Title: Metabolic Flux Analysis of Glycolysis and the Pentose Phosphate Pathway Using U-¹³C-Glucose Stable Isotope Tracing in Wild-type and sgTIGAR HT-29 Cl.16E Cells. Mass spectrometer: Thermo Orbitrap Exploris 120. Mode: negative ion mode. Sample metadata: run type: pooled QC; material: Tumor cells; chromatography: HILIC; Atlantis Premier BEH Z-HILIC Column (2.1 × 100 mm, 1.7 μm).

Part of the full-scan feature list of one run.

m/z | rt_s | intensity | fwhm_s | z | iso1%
385.007 | 391 | 3.7e5 | 2 | - | -
405.067 | 391 | 2.3e5 | 3 | - | -
371.974 | 391 | 2.2e5 | 2 | - | -
140.965 | 391 | 2.1e5 | 3 | - | -
154.999 | 391 | 1.8e5 | 5 | - | -
87.009 | 392 | 1.8e6 | 5 | - | -
197.040 | 392 | 7.9e5 | 2 | - | -
116.026 | 392 | 4.6e5 | 4 | - | -
184.955 | 392 | 3.7e5 | 4 | - | -
548.907 | 392 | 3.2e5 | 5 | - | -
299.007 | 392 | 2.4e5 | 3 | - | -
447.959 | 392 | 2.0e5 | 2 | - | -
406.992 | 392 | 1.8e5 | 2 | - | -
114.019 | 392 | 7.1e5 | 5 | - | -
168.999 | 392 | 4.2e5 | 3 | 1 | 12
191.014 | 392 | 3.7e5 | 8 | - | -
336.044 | 392 | 3.6e5 | 3 | - | -
404.999 | 392 | 2.2e5 | 4 | - | -
300.010 | 392 | 1.8e5 | 2 | - | -
295.993 | 392 | 2.7e5 | 2 | - | -
1018.871 | 392 | 2.5e5 | 3 | 1 | 33
235.974 | 392 | 2.4e5 | 8 | - | -
74.025 | 392 | 2.0e5 | 5 | - | -
78.959 | 393 | 1.8e6 | 1 | - | -
117.019 | 393 | 1.4e6 | 2 | - | -
410.914 | 393 | 1.3e6 | 5 | 1 | 16
168.989 | 393 | 8.3e5 | 1 | - | -
520.917 | 393 | 4.3e5 | 5 | - | -
203.023 | 393 | 3.9e5 | 5 | - | -
539.879 | 393 | 3.5e5 | 5 | - | -
580.929 | 393 | 3.0e5 | 5 | 1 | 21
394.901 | 393 | 2.9e5 | 5 | - | -
1011.384 | 393 | 2.6e5 | 3 | 2 | 121
567.953 | 393 | 2.0e5 | 4 | - | -
754.907 | 393 | 1.8e5 | 3 | 2 | 56
217.003 | 393 | 1.4e6 | 6 | 1 | 8
526.925 | 393 | 1.2e6 | 5 | - | -
746.919 | 393 | 7.1e5 | 4 | 2 | 61
768.900 | 393 | 5.1e5 | 3 | 2 | 57
988.902 | 393 | 5.1e5 | 3 | 1 | 59
966.929 | 393 | 4.3e5 | 3 | 1 | 20
1021.873 | 393 | 2.9e5 | 3 | 2 | 77
787.878 | 393 | 2.8e5 | 3 | 1 | 30
461.925 | 393 | 2.6e5 | 4 | - | -
735.930 | 393 | 2.3e5 | 4 | 2 | 61
1032.865 | 393 | 2.2e5 | 3 | - | -
487.978 | 393 | 2.1e5 | 4 | 1 | 39
504.931 | 393 | 1.1e6 | 4 | 1 | 28
757.911 | 393 | 7.6e5 | 4 | 1 | 41
515.929 | 393 | 6.6e5 | 4 | 2 | 38
1010.883 | 393 | 6.1e5 | 3 | 1 | 52
779.889 | 393 | 4.1e5 | 3 | 2 | 67
999.893 | 393 | 3.8e5 | 3 | 2 | 93
505.431 | 393 | 3.3e5 | 3 | 2 | 94
442.975 | 393 | 2.8e5 | 5 | 1 | 34
776.887 | 393 | 2.4e5 | 2 | - | -
765.897 | 393 | 2.4e5 | 3 | 2 | 58
133.014 | 393 | 1.2e6 | 4 | - | -
526.913 | 393 | 9.7e5 | 5 | 1 | 23
73.030 | 393 | 7.3e5 | 4 | - | -
542.928 | 393 | 5.7e5 | 3 | 1 | 13
252.960 | 393 | 4.8e5 | 5 | - | -
512.926 | 393 | 2.6e5 | 1 | - | -
522.941 | 393 | 2.2e5 | 4 | - | -
989.402 | 393 | 2.0e5 | 2 | 2 | 147
586.934 | 394 | 1.2e6 | 5 | 1 | 24
608.915 | 394 | 4.5e5 | 5 | 1 | 37
505.439 | 394 | 3.0e5 | 4 | - | -
196.895 | 394 | 2.1e5 | 3 | - | -
484.985 | 394 | 1.9e5 | 5 | - | -
117.019 | 394 | 1.2e6 | 3 | 1 | 5
494.946 | 394 | 5.3e5 | 3 | - | -
758.410 | 394 | 5.2e5 | 4 | 2 | 59
624.889 | 394 | 3.2e5 | 4 | - | -
323.029 | 394 | 2.5e5 | 4 | - | -
516.928 | 394 | 2.4e5 | 2 | - | -
602.908 | 394 | 2.8e5 | 5 | 1 | 29
202.026 | 394 | 3.3e5 | 5 | 1 | 24
801.022 | 395 | 1.9e5 | 3 | - | -
113.016 | 395 | 1.5e6 | 2 | - | -
129.019 | 395 | 1.4e6 | 2 | - | -
115.022 | 395 | 9.9e5 | 5 | - | -
822.004 | 395 | 5.1e5 | 2 | 2 | 50
580.021 | 395 | 3.1e5 | 3 | 2 | 54
202.029 | 395 | 1.8e5 | 8 | - | -
569.029 | 395 | 6.1e5 | 2 | 2 | 47
811.013 | 395 | 5.9e5 | 2 | 2 | 54
832.994 | 395 | 2.8e5 | 2 | 1 | 65
897.089 | 395 | 2.1e5 | 2 | 2 | 71
175.025 | 395 | 9.7e5 | 2 | 1 | 10
157.014 | 395 | 8.3e5 | 2 | - | -
128.035 | 395 | 4.9e5 | 2 | - | -
800.022 | 395 | 4.6e5 | 3 | 2 | 74
886.099 | 395 | 3.7e5 | 2 | 2 | 65
147.030 | 395 | 2.7e5 | 6 | - | -
88.012 | 395 | 2.7e5 | 2 | - | -
875.107 | 396 | 6.1e5 | 1 | 1 | 59
89.024 | 396 | 3.6e5 | 9 | - | -
116.026 | 396 | 8.0e5 | 2 | - | -
875.607 | 396 | 3.1e5 | 3 | 2 | 114
